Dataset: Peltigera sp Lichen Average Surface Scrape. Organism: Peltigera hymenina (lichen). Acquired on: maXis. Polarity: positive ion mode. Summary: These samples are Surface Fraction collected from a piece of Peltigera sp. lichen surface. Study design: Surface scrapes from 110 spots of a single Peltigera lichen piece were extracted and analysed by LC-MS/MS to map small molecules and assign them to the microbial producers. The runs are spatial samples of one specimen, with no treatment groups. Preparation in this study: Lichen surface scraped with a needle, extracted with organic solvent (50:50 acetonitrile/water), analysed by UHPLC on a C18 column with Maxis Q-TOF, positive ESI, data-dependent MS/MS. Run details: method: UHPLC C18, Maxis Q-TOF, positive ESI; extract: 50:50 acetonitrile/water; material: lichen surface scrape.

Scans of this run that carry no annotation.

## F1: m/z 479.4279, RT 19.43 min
225.145, 257; 321.332, 297; 421.369, 324; 422.362, 208; 441.302, 1000; 442.303, 229; 461.432, 740; 462.430, 541; 463.430, 352; 477.353, 217

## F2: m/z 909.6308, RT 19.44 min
158.964, 369; 226.953, 1000; 294.943, 364; 362.929, 397; 430.909, 433; 437.184, 360; 441.302, 364; 628.853, 295; 634.891, 277; 907.565, 290

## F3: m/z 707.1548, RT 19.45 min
217.102, 350; 224.271, 284; 226.950, 618; 431.933, 410; 474.367, 301; 639.491, 825; 640.496, 344; 672.440, 410; 672.928, 382; 705.480, 1000

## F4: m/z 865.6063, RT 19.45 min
158.959, 505; 181.090, 514; 232.980, 523; 362.933, 1000; 377.133, 486; 441.296, 1000; 442.295, 954; 443.293, 477; 593.270, 606; 863.775, 596

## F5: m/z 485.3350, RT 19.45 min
149.132, 518; 307.901, 464; 309.979, 427; 390.004, 509; 410.263, 473; 427.395, 455; 441.296, 1000; 442.014, 464; 442.304, 555; 443.292, 564

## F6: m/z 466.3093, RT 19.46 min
192.213, 563; 225.148, 427; 226.198, 505; 226.953, 1000; 256.169, 427; 265.963, 709; 295.302, 437; 328.894, 456; 329.186, 476; 459.144, 437

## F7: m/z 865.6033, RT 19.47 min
205.044, 591; 226.954, 1000; 430.916, 892; 441.297, 634; 442.294, 613; 444.326, 581; 469.756, 634; 565.272, 559; 593.276, 763; 609.641, 613

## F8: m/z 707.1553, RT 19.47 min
129.988, 206; 226.954, 456; 261.143, 193; 639.497, 1000; 640.501, 246; 642.923, 262; 672.422, 252; 704.508, 239; 705.195, 393; 705.481, 577

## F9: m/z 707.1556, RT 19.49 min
226.951, 883; 312.875, 394; 430.915, 460; 639.500, 1000; 672.423, 562; 673.422, 379; 673.926, 423; 704.454, 401; 705.200, 518; 705.481, 854

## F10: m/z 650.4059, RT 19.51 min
217.102, 403; 226.950, 403; 430.911, 260; 515.886, 282; 581.375, 589; 582.384, 267; 604.357, 260; 647.431, 765; 648.438, 1000; 648.503, 271

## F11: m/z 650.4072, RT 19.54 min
217.105, 401; 226.952, 652; 362.927, 582; 581.380, 278; 646.585, 308; 647.344, 322; 647.433, 890; 647.534, 269; 647.945, 458; 648.434, 1000

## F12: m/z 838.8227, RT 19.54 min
173.077, 319; 226.951, 1000; 294.947, 168; 362.921, 138; 430.918, 386; 441.291, 132; 566.897, 231; 634.873, 275; 702.860, 184; 770.827, 159

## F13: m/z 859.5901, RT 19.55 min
219.132, 65; 226.057, 60; 226.953, 100; 299.225, 56; 326.970, 55; 441.298, 1000; 442.304, 255; 443.297, 94; 444.315, 67; 457.276, 55

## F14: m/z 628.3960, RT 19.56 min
158.971, 658; 173.076, 723; 216.928, 790; 273.190, 842; 302.207, 723; 357.142, 1000; 422.864, 631; 559.176, 790; 625.633, 829; 626.474, 829

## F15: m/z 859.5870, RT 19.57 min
226.950, 157; 265.958, 80; 294.940, 62; 391.917, 56; 441.295, 1000; 442.305, 256; 443.302, 130; 511.362, 52; 777.085, 50; 856.678, 57

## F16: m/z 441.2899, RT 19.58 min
284.063, 586; 315.156, 677; 325.938, 596; 339.967, 566; 371.166, 717; 405.357, 677; 438.239, 1000; 438.411, 596; 439.242, 677; 439.371, 970

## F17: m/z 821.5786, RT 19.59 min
216.773, 519; 226.952, 1000; 242.926, 632; 481.266, 481; 481.459, 462; 578.395, 462; 635.880, 528; 702.236, 500; 755.537, 472; 776.525, 557

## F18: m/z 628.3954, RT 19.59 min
145.889, 923; 481.192, 785; 542.875, 738; 557.184, 754; 558.152, 862; 598.401, 754; 622.133, 800; 624.673, 846; 625.394, 1000; 625.610, 738

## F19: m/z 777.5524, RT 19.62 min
184.073, 811; 265.960, 504; 362.921, 567; 472.816, 496; 481.804, 441; 495.297, 685; 497.307, 606; 524.730, 441; 639.498, 1000; 775.531, 866

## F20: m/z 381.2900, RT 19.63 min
194.035, 822; 241.743, 803; 243.141, 893; 264.936, 875; 299.968, 893; 321.943, 803; 343.151, 822; 349.924, 910; 350.256, 803; 379.191, 1000

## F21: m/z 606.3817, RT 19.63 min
133.102, 373; 173.078, 523; 333.948, 608; 472.900, 333; 525.349, 353; 591.356, 340; 603.409, 1000; 604.406, 353; 604.439, 706; 604.540, 483

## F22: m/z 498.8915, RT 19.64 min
158.963, 263; 226.950, 1000; 362.923, 168; 417.352, 117; 430.917, 143; 455.310, 145; 495.331, 111; 496.309, 164; 497.318, 127; 497.359, 208

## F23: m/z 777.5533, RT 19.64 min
158.965, 514; 184.075, 522; 226.953, 679; 362.930, 1000; 381.298, 629; 495.285, 514; 640.500, 643; 695.519, 464; 774.608, 479; 775.531, 857

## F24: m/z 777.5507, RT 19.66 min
158.960, 535; 217.105, 346; 226.950, 492; 382.296, 395; 399.701, 384; 566.886, 335; 569.253, 340; 636.367, 492; 639.500, 465; 775.539, 1000

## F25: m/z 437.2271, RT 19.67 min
217.101, 610; 301.291, 586; 315.309, 561; 321.365, 622; 357.357, 586; 358.365, 976; 371.164, 720; 372.164, 720; 413.033, 1000; 422.383, 634

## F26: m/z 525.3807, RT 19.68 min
226.958, 87; 235.884, 92; 261.127, 102; 320.867, 96; 438.479, 90; 483.380, 273; 484.381, 116; 522.588, 144; 523.373, 1000; 523.597, 239

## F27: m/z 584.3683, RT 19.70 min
158.962, 702; 226.950, 1000; 254.149, 375; 379.915, 673; 381.301, 375; 447.903, 381; 541.438, 381; 541.477, 476; 581.428, 375; 582.437, 387

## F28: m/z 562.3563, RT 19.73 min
158.965, 311; 226.953, 682; 362.925, 386; 430.913, 461; 525.394, 710; 559.183, 302; 559.382, 327; 559.513, 1000; 560.382, 452; 560.508, 433

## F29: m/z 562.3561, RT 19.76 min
226.951, 773; 362.926, 467; 430.914, 587; 512.159, 256; 525.388, 1000; 551.385, 260; 559.381, 463; 559.437, 302; 559.515, 397; 560.391, 248

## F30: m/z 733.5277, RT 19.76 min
158.964, 875; 226.951, 1000; 288.981, 490; 377.234, 510; 420.955, 490; 474.376, 692; 566.889, 615; 663.338, 567; 687.313, 510; 730.953, 500
